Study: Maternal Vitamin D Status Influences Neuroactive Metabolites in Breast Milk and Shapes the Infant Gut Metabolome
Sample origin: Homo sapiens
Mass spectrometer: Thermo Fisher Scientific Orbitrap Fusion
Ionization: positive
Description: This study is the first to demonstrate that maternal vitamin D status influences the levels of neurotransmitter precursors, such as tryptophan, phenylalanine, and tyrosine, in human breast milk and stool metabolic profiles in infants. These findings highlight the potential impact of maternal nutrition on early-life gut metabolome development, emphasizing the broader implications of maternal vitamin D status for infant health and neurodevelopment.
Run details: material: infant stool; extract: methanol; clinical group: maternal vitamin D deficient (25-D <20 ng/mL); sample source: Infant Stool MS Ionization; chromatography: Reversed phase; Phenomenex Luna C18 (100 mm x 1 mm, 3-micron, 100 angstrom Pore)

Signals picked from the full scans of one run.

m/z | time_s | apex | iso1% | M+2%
430.208 | 830 | 4.2e4 | 22 | -
480.368 | 830 | 3.3e4 | 33 | -
217.107 | 831 | 3.4e4 | - | -
165.048 | 831 | 5.4e4 | - | -
472.301 | 831 | 4.4e4 | 25 | -
402.260 | 831 | 2.8e4 | 29 | -
495.958 | 832 | 7.8e4 | - | -
117.070 | 832 | 6.4e4 | - | -
510.968 | 833 | 6.9e4 | 52 | -
570.301 | 833 | 3.3e4 | - | -
510.634 | 834 | 1.0e5 | - | -
562.379 | 834 | 2.9e4 | - | -
338.233 | 835 | 1.1e5 | 22 | -
525.309 | 835 | 7.9e4 | 81 | -
243.088 | 835 | 6.9e4 | 15 | -
509.176 | 835 | 5.9e4 | 24 | -
195.102 | 835 | 5.3e4 | - | -
337.176 | 835 | 2.8e4 | 27 | -
305.182 | 835 | 4.7e4 | - | -
545.353 | 835 | 2.9e4 | - | -
484.276 | 837 | 2.8e4 | - | -
540.653 | 838 | 3.3e4 | - | -
356.243 | 839 | 1.5e5 | 20 | -
539.984 | 839 | 6.7e4 | 77 | -
319.129 | 839 | 5.2e4 | 23 | -
302.102 | 839 | 3.5e4 | 16 | -
404.300 | 839 | 3.4e4 | 22 | -
228.159 | 839 | 4.6e4 | 33 | -
215.024 | 840 | 1.7e5 | - | -
182.985 | 840 | 1.3e5 | - | -
125.986 | 840 | 3.1e4 | - | -
589.378 | 840 | 2.9e4 | - | -
159.969 | 840 | 2.8e4 | - | -
326.135 | 840 | 2.7e4 | - | -
266.139 | 840 | 9.3e4 | 15 | -
172.956 | 840 | 4.2e4 | - | -
167.013 | 840 | 2.9e4 | - | -
389.268 | 841 | 1.1e5 | 27 | -
407.279 | 841 | 5.0e4 | - | -
239.048 | 841 | 2.9e4 | - | -
198.021 | 841 | 2.9e4 | - | -
554.660 | 841 | 5.9e4 | 86 | -
359.121 | 841 | 5.2e4 | - | -
371.258 | 841 | 3.8e4 | - | -
297.086 | 841 | 3.6e4 | - | -
454.327 | 841 | 3.3e4 | 28 | -
241.023 | 841 | 3.1e4 | - | -
302.232 | 841 | 3.1e4 | - | -
606.405 | 841 | 3.0e4 | - | -
241.048 | 841 | 2.9e4 | - | -
200.128 | 842 | 4.0e4 | - | -
283.050 | 842 | 3.9e4 | - | -
569.335 | 842 | 5.1e4 | 77 | -
468.245 | 844 | 3.1e4 | - | -
584.010 | 845 | 2.9e4 | - | -
219.138 | 846 | 8.8e4 | - | -
168.612 | 846 | 6.9e4 | 23 | -
371.329 | 846 | 5.6e4 | - | -
513.299 | 846 | 1.4e5 | 34 | -
298.201 | 846 | 2.8e4 | - | -
154.596 | 847 | 3.1e4 | - | -
426.267 | 847 | 2.8e4 | 29 | -
312.217 | 847 | 1.6e5 | 18 | -
196.643 | 847 | 1.0e5 | 26 | -
258.151 | 847 | 9.9e4 | 34 | -
392.279 | 847 | 4.5e4 | 33 | -
161.604 | 847 | 3.4e4 | 19 | -
130.123 | 848 | 1.2e5 | 8 | -
162.112 | 848 | 3.1e4 | - | -
175.620 | 848 | 2.8e4 | - | -
163.133 | 848 | 5.7e4 | - | -
554.354 | 849 | 5.7e4 | 28 | -
401.209 | 849 | 3.3e4 | - | -
267.043 | 849 | 3.2e4 | - | -
245.153 | 851 | 1.4e5 | 29 | -
567.240 | 851 | 3.7e4 | 25 | -
118.065 | 851 | 1.1e5 | 9 | -
223.133 | 851 | 4.5e4 | 15 | -
350.233 | 852 | 3.3e4 | - | -
402.216 | 853 | 5.0e4 | 56 | -
271.118 | 854 | 3.2e4 | - | -
165.091 | 854 | 3.7e4 | - | -
333.144 | 856 | 1.4e5 | 19 | -
532.203 | 856 | 6.7e4 | 28 | -
492.291 | 856 | 4.8e4 | 26 | -
298.140 | 856 | 3.7e4 | - | -
301.155 | 857 | 3.7e4 | 19 | -
316.165 | 857 | 3.2e4 | - | -
166.086 | 858 | 2.9e4 | - | -
361.233 | 858 | 2.9e4 | 46 | -
301.118 | 859 | 1.1e5 | - | -
222.112 | 859 | 9.5e4 | 11 | -
585.270 | 859 | 9.5e4 | 34 | 6
384.274 | 859 | 6.4e4 | 22 | -
302.102 | 860 | 3.4e4 | 18 | -
398.171 | 860 | 3.2e4 | 29 | -
316.248 | 860 | 2.9e4 | - | -
386.290 | 860 | 1.4e5 | 20 | -
319.129 | 860 | 8.4e4 | 21 | -
303.170 | 860 | 7.1e4 | 20 | -
